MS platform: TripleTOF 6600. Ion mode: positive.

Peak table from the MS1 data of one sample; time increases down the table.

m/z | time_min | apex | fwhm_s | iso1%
505.559 | 6.91 | 2.6e3 | 3 | 79
657.322 | 6.91 | 2.5e3 | 5 | 89
657.575 | 6.91 | 2.3e3 | 4 | -
757.836 | 6.91 | 2.0e3 | 4 | 70
681.299 | 6.91 | 1.7e3 | 3 | 59
515.871 | 6.91 | 1.6e3 | 3 | -
379.918 | 6.91 | 1.3e3 | 3 | -
765.818 | 6.91 | 1.2e3 | 3 | 93
519.772 | 6.91 | 1.1e3 | 4 | -
387.408 | 6.91 | 1.1e3 | 3 | -
843.385 | 6.92 | 7.6e3 | 4 | 84
562.593 | 6.92 | 6.3e3 | 4 | 88
623.830 | 6.92 | 4.8e3 | 3 | -
624.081 | 6.92 | 2.8e3 | 4 | -
633.318 | 6.92 | 2.6e3 | 3 | -
745.352 | 6.92 | 2.4e3 | 5 | 54
745.602 | 6.92 | 2.3e3 | 4 | -
524.738 | 6.92 | 2.1e3 | 4 | 57
633.065 | 6.92 | 2.0e3 | 3 | 87
881.922 | 6.92 | 2.0e3 | 3 | 93
451.212 | 6.92 | 1.8e3 | 4 | 43
629.325 | 6.92 | 1.8e3 | 3 | 62
575.275 | 6.92 | 1.8e3 | 4 | -
624.331 | 6.92 | 1.8e3 | 3 | -
629.574 | 6.92 | 1.7e3 | 3 | -
577.305 | 6.92 | 1.6e3 | 4 | 49
506.856 | 6.92 | 1.6e3 | 3 | -
637.311 | 6.92 | 1.6e3 | 4 | -
753.337 | 6.92 | 1.5e3 | 3 | -
637.057 | 6.92 | 1.5e3 | 3 | 64
488.268 | 6.92 | 1.4e3 | 3 | -
745.102 | 6.92 | 1.4e3 | 3 | -
692.017 | 6.92 | 1.4e3 | 3 | -
316.127 | 6.92 | 1.1e3 | 4 | -
838.765 | 6.92 | 1.1e3 | 3 | -
541.005 | 6.93 | 9.9e3 | 4 | 101
278.606 | 6.93 | 8.9e3 | 4 | 32
436.200 | 6.93 | 8.0e3 | 4 | -
436.400 | 6.93 | 7.8e3 | 4 | -
739.859 | 6.93 | 7.8e3 | 4 | 56
739.611 | 6.93 | 7.6e3 | 4 | 81
466.205 | 6.93 | 7.1e3 | 4 | 30
726.327 | 6.93 | 7.1e3 | 4 | 103
548.740 | 6.93 | 6.3e3 | 4 | -
259.633 | 6.93 | 6.1e3 | 4 | 28
985.806 | 6.93 | 5.6e3 | 4 | 135
261.630 | 6.93 | 5.3e3 | 5 | 33
566.242 | 6.93 | 4.9e3 | 5 | 31
436.600 | 6.93 | 4.8e3 | 4 | -
537.515 | 6.93 | 4.6e3 | 3 | 61
537.765 | 6.93 | 4.6e3 | 3 | -
540.238 | 6.93 | 3.7e3 | 4 | -
547.000 | 6.93 | 3.5e3 | 4 | 58
551.244 | 6.93 | 3.5e3 | 4 | 17
731.317 | 6.93 | 3.4e3 | 3 | 158
439.394 | 6.93 | 3.3e3 | 3 | -
547.251 | 6.93 | 3.2e3 | 4 | 37
550.993 | 6.93 | 3.1e3 | 4 | 55
439.594 | 6.93 | 3.0e3 | 3 | -
522.253 | 6.93 | 2.7e3 | 5 | -
286.592 | 6.93 | 2.6e3 | 4 | 30
436.802 | 6.93 | 2.5e3 | 4 | 45
733.987 | 6.93 | 2.4e3 | 4 | 93
433.603 | 6.93 | 2.3e3 | 3 | -
433.404 | 6.93 | 2.3e3 | 4 | -
749.599 | 6.93 | 2.1e3 | 3 | -
250.628 | 6.93 | 2.0e3 | 4 | 36
728.331 | 6.93 | 1.9e3 | 3 | 103
1074.020 | 6.93 | 1.9e3 | 3 | 103
439.795 | 6.93 | 1.7e3 | 4 | -
723.677 | 6.93 | 1.7e3 | 4 | 102
433.205 | 6.93 | 1.7e3 | 2 | -
554.735 | 6.93 | 1.6e3 | 4 | -
738.977 | 6.93 | 1.6e3 | 3 | 102
558.477 | 6.93 | 1.6e3 | 3 | -
543.009 | 6.93 | 1.6e3 | 3 | 96
1081.000 | 6.93 | 1.6e3 | 3 | 115
599.678 | 6.93 | 1.5e3 | 3 | -
556.206 | 6.93 | 1.4e3 | 3 | -
236.630 | 6.93 | 1.4e3 | 3 | -
538.266 | 6.93 | 1.4e3 | 4 | -
439.193 | 6.93 | 1.4e3 | 3 | -
554.484 | 6.93 | 1.4e3 | 4 | 100
711.447 | 6.93 | 1.3e3 | 3 | 123
130.063 | 6.93 | 1.3e3 | 4 | -
599.877 | 6.93 | 1.3e3 | 3 | -
749.095 | 6.93 | 1.2e3 | 3 | -
548.239 | 6.93 | 1.2e3 | 3 | -
314.169 | 6.93 | 1.2e3 | 5 | -
558.729 | 6.93 | 1.2e3 | 4 | -
534.252 | 6.93 | 1.2e3 | 5 | -
437.000 | 6.93 | 1.2e3 | 3 | -
433.004 | 6.93 | 1.2e3 | 3 | -
753.589 | 6.93 | 1.2e3 | 3 | -
205.084 | 6.93 | 1.1e3 | 242 | -
438.003 | 6.93 | 1.1e3 | 4 | -
739.381 | 6.93 | 1.0e3 | 3 | -
181.024 | 6.99 | 6.4e3 | 5 | -
183.022 | 6.99 | 2.9e3 | 5 | -
645.313 | 6.99 | 2.1e3 | 3 | -
644.810 | 6.99 | 1.3e3 | 4 | -
516.048 | 6.99 | 1.1e3 | 3 | -
644.908 | 7.00 | 3.0e3 | 4 | -
644.708 | 7.00 | 3.0e3 | 4 | -
645.107 | 7.00 | 2.1e3 | 4 | -
644.509 | 7.00 | 1.9e3 | 3 | -
543.262 | 7.00 | 1.9e3 | 7 | 75
805.633 | 7.00 | 1.3e3 | 4 | -
732.684 | 7.02 | 2.8e3 | 5 | 105
716.575 | 7.02 | 2.8e3 | 3 | -
716.825 | 7.02 | 2.4e3 | 5 | -
576.274 | 7.03 | 3.0e3 | 4 | 86
427.874 | 7.03 | 2.5e3 | 3 | 63
641.345 | 7.03 | 2.2e3 | 5 | 76
415.224 | 7.03 | 1.6e3 | 3 | 77
573.990 | 7.03 | 1.5e3 | 3 | 106
627.640 | 7.03 | 1.4e3 | 3 | 94
806.900 | 7.03 | 1.0e3 | 3 | 90
302.401 | 7.04 | 8.2e3 | 4 | 48
608.821 | 7.04 | 7.9e3 | 4 | 64
626.341 | 7.04 | 7.2e3 | 5 | -
302.652 | 7.04 | 5.6e3 | 4 | -
406.215 | 7.04 | 4.6e3 | 4 | 80
308.907 | 7.04 | 4.2e3 | 4 | -
303.406 | 7.04 | 4.1e3 | 4 | -
303.153 | 7.04 | 4.0e3 | 4 | 53
619.810 | 7.04 | 3.2e3 | 4 | -
426.841 | 7.04 | 3.1e3 | 4 | 57
421.516 | 7.04 | 3.1e3 | 3 | 66
591.972 | 7.04 | 2.9e3 | 4 | 67
1194.655 | 7.04 | 2.8e3 | 4 | 73
304.404 | 7.04 | 2.4e3 | 4 | -
309.158 | 7.04 | 2.3e3 | 4 | -
413.528 | 7.04 | 2.1e3 | 4 | -
657.760 | 7.04 | 2.0e3 | 4 | -
489.260 | 7.04 | 2.0e3 | 4 | 32
312.899 | 7.04 | 1.9e3 | 4 | -
426.508 | 7.04 | 1.8e3 | 4 | -
298.147 | 7.04 | 1.6e3 | 4 | -
639.763 | 7.04 | 1.6e3 | 4 | -
321.170 | 7.04 | 1.5e3 | 5 | -
298.404 | 7.04 | 1.4e3 | 3 | -
413.195 | 7.04 | 1.4e3 | 4 | -
349.696 | 7.04 | 1.3e3 | 3 | -
585.297 | 7.04 | 1.3e3 | 4 | 48
642.275 | 7.04 | 1.3e3 | 4 | -
649.764 | 7.04 | 1.2e3 | 3 | 82
398.556 | 7.04 | 1.2e3 | 4 | -
432.166 | 7.04 | 1.2e3 | 4 | -
305.409 | 7.04 | 1.2e3 | 4 | -
310.646 | 7.04 | 1.1e3 | 3 | -
433.199 | 7.04 | 1.1e3 | 4 | -
234.143 | 7.04 | 1.1e3 | 4 | -
313.149 | 7.04 | 1.1e3 | 4 | -
307.154 | 7.06 | 9.0e3 | 4 | -
616.805 | 7.06 | 8.6e3 | 4 | 54
615.806 | 7.06 | 8.3e3 | 4 | 71
620.282 | 7.06 | 7.4e3 | 4 | -
416.527 | 7.06 | 6.6e3 | 4 | -
624.288 | 7.06 | 5.6e3 | 4 | 88
310.897 | 7.06 | 5.5e3 | 4 | 31
418.227 | 7.06 | 3.9e3 | 4 | 16
623.790 | 7.06 | 3.9e3 | 4 | -
385.213 | 7.06 | 3.9e3 | 4 | 34
627.799 | 7.06 | 3.8e3 | 4 | 58
311.147 | 7.06 | 3.3e3 | 4 | -
416.193 | 7.06 | 3.1e3 | 4 | -
630.805 | 7.06 | 2.7e3 | 4 | -
390.195 | 7.06 | 2.4e3 | 4 | -
660.775 | 7.06 | 2.3e3 | 4 | -
631.775 | 7.06 | 2.2e3 | 4 | 52
297.899 | 7.06 | 2.1e3 | 5 | -
389.862 | 7.06 | 2.0e3 | 4 | -
411.206 | 7.06 | 1.9e3 | 4 | -
412.537 | 7.06 | 1.8e3 | 4 | 59
350.202 | 7.06 | 1.7e3 | 4 | -
634.783 | 7.06 | 1.6e3 | 3 | -
699.396 | 7.06 | 1.5e3 | 4 | -
404.690 | 7.06 | 1.5e3 | 4 | -
304.655 | 7.06 | 1.5e3 | 4 | 60
638.777 | 7.06 | 1.4e3 | 4 | -
488.246 | 7.06 | 1.4e3 | 3 | -
595.965 | 7.06 | 1.3e3 | 4 | -
306.394 | 7.06 | 1.1e3 | 4 | -
362.181 | 7.06 | 1.1e3 | 4 | -
690.378 | 7.07 | 3.4e3 | 4 | 60
185.113 | 7.07 | 2.5e3 | 4 | -
626.567 | 7.07 | 2.3e3 | 3 | 110
511.241 | 7.07 | 1.6e3 | 4 | 56
448.204 | 7.09 | 2.0e3 | 2 | -
703.338 | 7.09 | 1.1e3 | 3 | -
241.101 | 7.10 | 8.8e3 | 3 | 23
465.229 | 7.10 | 8.2e3 | 3 | 22
250.106 | 7.10 | 2.5e3 | 3 | -
249.087 | 7.10 | 2.4e3 | 3 | -
233.113 | 7.10 | 1.7e3 | 3 | -
425.235 | 7.10 | 1.1e3 | 4 | -
181.024 | 7.11 | 5.1e3 | 5 | -
183.022 | 7.11 | 2.1e3 | 6 | -
638.663 | 7.11 | 1.6e3 | 29 | -
